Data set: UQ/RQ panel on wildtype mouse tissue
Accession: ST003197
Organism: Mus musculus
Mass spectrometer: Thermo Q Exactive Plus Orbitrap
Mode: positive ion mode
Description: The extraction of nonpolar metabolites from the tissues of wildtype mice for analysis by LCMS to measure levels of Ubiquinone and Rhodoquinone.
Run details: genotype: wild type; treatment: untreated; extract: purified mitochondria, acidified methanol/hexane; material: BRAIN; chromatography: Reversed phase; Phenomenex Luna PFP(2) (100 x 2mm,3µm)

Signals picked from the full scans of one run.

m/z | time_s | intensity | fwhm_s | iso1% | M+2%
944.481 | 115 | 3.2e4 | 4 | - | -
874.479 | 115 | 5.2e4 | 67 | - | -
844.532 | 115 | 3.3e4 | 2 | - | -
930.620 | 115 | 3.7e4 | 7 | - | -
846.488 | 115 | 3.4e4 | 2 | - | -
876.544 | 115 | 7.3e4 | 1 | - | -
868.473 | 115 | 4.1e4 | 10 | - | -
863.560 | 115 | 3.7e4 | 7 | - | -
748.511 | 116 | 6.8e4 | 1 | - | -
844.512 | 116 | 3.7e4 | 1 | - | -
613.547 | 116 | 3.3e4 | 18 | - | -
822.516 | 117 | 3.7e4 | 10 | - | -
830.494 | 117 | 4.7e4 | 8 | - | -
844.527 | 118 | 3.4e4 | 3 | - | -
854.575 | 118 | 3.2e4 | 4 | - | -
853.500 | 119 | 3.5e4 | 8 | - | -
886.544 | 119 | 5.4e4 | 3 | - | -
776.854 | 119 | 3.3e4 | 1 | - | -
803.571 | 119 | 3.2e4 | 3 | - | -
772.581 | 120 | 5.2e4 | 7 | - | -
880.510 | 121 | 3.4e4 | 3 | - | -
611.185 | 121 | 3.2e4 | 125 | - | -
835.625 | 121 | 1.4e5 | 1 | - | -
886.559 | 121 | 4.9e4 | 2 | - | -
623.504 | 122 | 3.8e4 | 31 | - | -
931.513 | 122 | 3.2e4 | 2 | - | -
862.513 | 122 | 3.4e4 | 6 | - | -
776.854 | 123 | 3.3e4 | 5 | - | -
612.541 | 123 | 4.9e4 | 84 | - | -
880.513 | 123 | 3.2e4 | 1 | - | -
930.620 | 123 | 3.2e4 | 6 | - | -
912.575 | 124 | 6.1e4 | 73 | - | -
850.493 | 124 | 3.2e4 | 8 | - | -
876.560 | 124 | 8.8e4 | 12 | - | -
721.582 | 124 | 5.5e4 | 12 | - | -
883.526 | 124 | 3.3e4 | 13 | - | -
933.533 | 124 | 3.5e4 | 11 | - | -
854.577 | 124 | 3.3e4 | 3 | - | -
801.554 | 125 | 6.1e4 | 31 | - | -
903.569 | 125 | 3.3e4 | 2 | - | -
844.527 | 126 | 3.7e4 | 5 | - | -
868.483 | 126 | 3.4e4 | 4 | 58 | -
854.585 | 126 | 3.3e4 | 3 | - | -
772.579 | 127 | 5.0e4 | 4 | - | -
822.515 | 127 | 3.7e4 | 8 | - | -
868.473 | 127 | 3.2e4 | 2 | - | -
876.546 | 127 | 7.9e4 | 3 | - | -
828.539 | 128 | 5.7e4 | 1 | - | -
874.486 | 128 | 4.4e4 | 1 | - | -
926.525 | 128 | 3.4e4 | 1 | - | -
772.575 | 128 | 4.8e4 | 2 | - | -
854.574 | 128 | 4.5e4 | 2 | 46 | -
706.546 | 128 | 4.5e4 | 18 | - | -
862.507 | 128 | 3.2e4 | 3 | - | -
912.558 | 128 | 5.6e4 | 1 | - | -
928.585 | 129 | 1.1e5 | 3 | - | -
611.540 | 129 | 1.1e5 | 100 | - | -
903.567 | 129 | 3.7e4 | 5 | - | -
741.525 | 129 | 3.4e4 | 10 | - | -
764.613 | 129 | 4.6e4 | 12 | - | -
898.727 | 129 | 4.3e4 | 9 | - | -
933.534 | 129 | 3.8e4 | 11 | - | -
752.840 | 129 | 3.4e4 | 90 | - | -
804.566 | 129 | 1.0e5 | 11 | - | -
833.599 | 129 | 8.1e4 | 6 | - | -
725.529 | 129 | 8.1e4 | 43 | - | -
923.730 | 129 | 5.2e4 | 5 | 75 | 43
930.616 | 129 | 3.5e4 | 2 | - | -
742.568 | 129 | 3.4e4 | 1 | - | -
817.545 | 129 | 3.3e4 | 14 | - | -
837.666 | 129 | 8.5e4 | 5 | - | -
692.489 | 129 | 3.5e4 | 1 | 55 | -
715.502 | 129 | 4.7e4 | 3 | - | -
829.541 | 129 | 3.5e4 | 7 | - | -
882.500 | 129 | 3.7e4 | 11 | - | -
692.501 | 129 | 3.4e4 | 3 | - | -
856.590 | 130 | 1.2e5 | 6 | 51 | -
922.720 | 130 | 8.5e4 | 5 | - | -
748.616 | 130 | 4.2e4 | 3 | - | -
742.557 | 130 | 3.9e4 | 2 | - | -
831.581 | 130 | 3.9e4 | 1 | - | -
950.755 | 130 | 3.5e4 | 11 | 59 | -
880.577 | 130 | 3.3e4 | 4 | - | -
830.557 | 130 | 7.2e4 | 6 | - | -
828.557 | 130 | 6.8e4 | 3 | - | -
875.733 | 130 | 6.6e4 | 15 | 26 | -
706.554 | 130 | 4.9e4 | 24 | - | -
881.492 | 130 | 4.0e4 | 4 | - | -
803.575 | 130 | 3.5e4 | 23 | - | -
858.730 | 130 | 3.2e4 | 13 | - | -
820.605 | 130 | 7.4e4 | 11 | - | -
805.570 | 130 | 5.0e4 | 7 | - | -
832.247 | 130 | 5.0e4 | 178 | - | -
844.530 | 130 | 4.1e4 | 5 | - | -
638.559 | 130 | 3.2e4 | 42 | - | -
884.743 | 130 | 3.9e4 | 7 | - | -
752.277 | 130 | 3.6e4 | 71 | 82 | -
818.594 | 130 | 4.5e4 | 17 | - | -
822.513 | 130 | 3.7e4 | 6 | - | -
760.216 | 130 | 6.6e4 | 8 | - | -
637.553 | 130 | 6.6e4 | 94 | - | -
748.609 | 131 | 3.7e4 | 2 | - | -
863.558 | 131 | 3.3e4 | 2 | - | -
824.628 | 131 | 3.7e4 | 1 | - | -
912.560 | 131 | 5.6e4 | 1 | - | -
912.575 | 131 | 5.9e4 | 25 | - | -
861.515 | 132 | 3.8e4 | 4 | - | -
854.582 | 132 | 3.8e4 | 3 | - | -
930.618 | 132 | 3.3e4 | 5 | - | -
805.578 | 132 | 3.3e4 | 7 | - | -
772.574 | 133 | 5.0e4 | 5 | - | -
886.545 | 133 | 5.7e4 | 13 | - | -
862.514 | 133 | 3.7e4 | 8 | - | -
874.479 | 134 | 4.9e4 | 8 | - | -
820.592 | 134 | 5.8e4 | 7 | - | -
856.591 | 135 | 3.9e4 | 1 | - | -
830.498 | 135 | 4.4e4 | 21 | - | -
903.569 | 135 | 3.4e4 | 2 | - | -
890.603 | 136 | 5.7e4 | 139 | - | -
822.525 | 136 | 3.4e4 | 1 | - | -
874.487 | 136 | 4.5e4 | 1 | - | -
903.594 | 136 | 3.8e4 | 2 | - | -
764.504 | 137 | 5.3e4 | 16 | - | -
613.550 | 137 | 3.3e4 | 19 | - | -
864.517 | 137 | 3.2e4 | 2 | - | -
772.575 | 138 | 5.7e4 | 2 | - | -
903.594 | 138 | 3.7e4 | 2 | - | -
760.224 | 139 | 6.8e4 | 30 | - | -
832.606 | 139 | 5.0e4 | 4 | - | -
886.547 | 139 | 6.8e4 | 11 | - | -
818.578 | 139 | 3.2e4 | 3 | - | -
928.597 | 139 | 1.2e5 | 27 | - | -
850.477 | 140 | 3.3e4 | 2 | - | -
820.613 | 140 | 6.2e4 | 3 | - | -
856.593 | 141 | 4.6e4 | 12 | - | -
832.605 | 142 | 4.7e4 | 3 | - | -
861.521 | 142 | 4.4e4 | 27 | - | -
856.565 | 142 | 4.1e4 | 2 | - | -
822.519 | 142 | 3.7e4 | 7 | - | -
832.582 | 143 | 4.3e4 | 6 | - | -
881.490 | 143 | 3.8e4 | 3 | - | -
862.523 | 143 | 3.5e4 | 2 | - | -
864.524 | 143 | 3.5e4 | 12 | - | -
824.629 | 143 | 3.5e4 | 11 | - | -
863.547 | 143 | 3.2e4 | 2 | - | -
883.521 | 143 | 3.2e4 | 15 | - | -
820.609 | 143 | 6.0e4 | 2 | - | -
772.581 | 143 | 6.7e4 | 9 | - | -
933.534 | 144 | 3.8e4 | 7 | - | -
930.619 | 144 | 3.7e4 | 24 | - | -
820.589 | 145 | 5.7e4 | 3 | 54 | -
886.559 | 145 | 5.4e4 | 2 | - | -
832.606 | 145 | 5.2e4 | 1 | 49 | -
931.514 | 145 | 3.1e4 | 1 | - | -
818.598 | 146 | 3.2e4 | 17 | - | -
631.555 | 146 | 3.8e4 | 87 | - | -
881.492 | 147 | 4.0e4 | 3 | - | -
933.533 | 147 | 3.4e4 | 3 | - | -
623.506 | 147 | 4.0e4 | 33 | - | -
856.571 | 149 | 4.6e4 | 3 | - | -
822.520 | 150 | 3.8e4 | 7 | - | -
630.550 | 150 | 1.1e5 | 195 | - | -
856.592 | 150 | 4.6e4 | 2 | 52 | -
805.588 | 150 | 3.3e4 | 3 | - | -
886.556 | 150 | 5.6e4 | 3 | - | -
764.525 | 150 | 4.7e4 | 2 | - | -
613.550 | 150 | 3.3e4 | 33 | - | -
931.515 | 151 | 3.4e4 | 4 | - | -
821.595 | 151 | 3.3e4 | 2 | - | -
833.247 | 151 | 4.0e4 | 49 | - | -
886.546 | 152 | 6.6e4 | 3 | - | -
764.503 | 152 | 4.8e4 | 3 | - | -
764.524 | 152 | 4.4e4 | 1 | - | -
863.555 | 152 | 3.6e4 | 13 | - | -
880.512 | 154 | 3.8e4 | 23 | - | -
706.562 | 154 | 4.4e4 | 1 | - | -
764.522 | 154 | 4.7e4 | 11 | - | -
822.524 | 154 | 3.3e4 | 4 | 48 | -
824.629 | 154 | 4.0e4 | 8 | - | -
828.541 | 154 | 4.0e4 | 2 | - | -
903.593 | 155 | 4.8e4 | 15 | - | -
852.500 | 156 | 3.3e4 | 1 | - | -
772.582 | 156 | 7.3e4 | 10 | - | -
862.514 | 156 | 3.6e4 | 8 | - | -
820.608 | 157 | 7.3e4 | 8 | - | -
805.588 | 157 | 3.2e4 | 5 | - | -
928.585 | 158 | 9.4e4 | 4 | - | -
854.584 | 158 | 3.6e4 | 4 | - | -
822.519 | 158 | 4.0e4 | 5 | - | -
742.556 | 158 | 3.2e4 | 9 | 48 | -
818.593 | 158 | 4.7e4 | 13 | - | -
922.721 | 159 | 7.5e4 | 6 | - | -
912.576 | 159 | 5.3e4 | 1 | - | -
829.545 | 159 | 4.8e4 | 8 | - | -
844.531 | 159 | 4.2e4 | 23 | - | -
856.589 | 159 | 1.4e5 | 6 | 59 | -
833.597 | 159 | 6.8e4 | 6 | - | -
830.555 | 159 | 5.9e4 | 6 | 44 | -
805.585 | 159 | 4.2e4 | 41 | - | -
852.491 | 159 | 4.1e4 | 5 | - | -
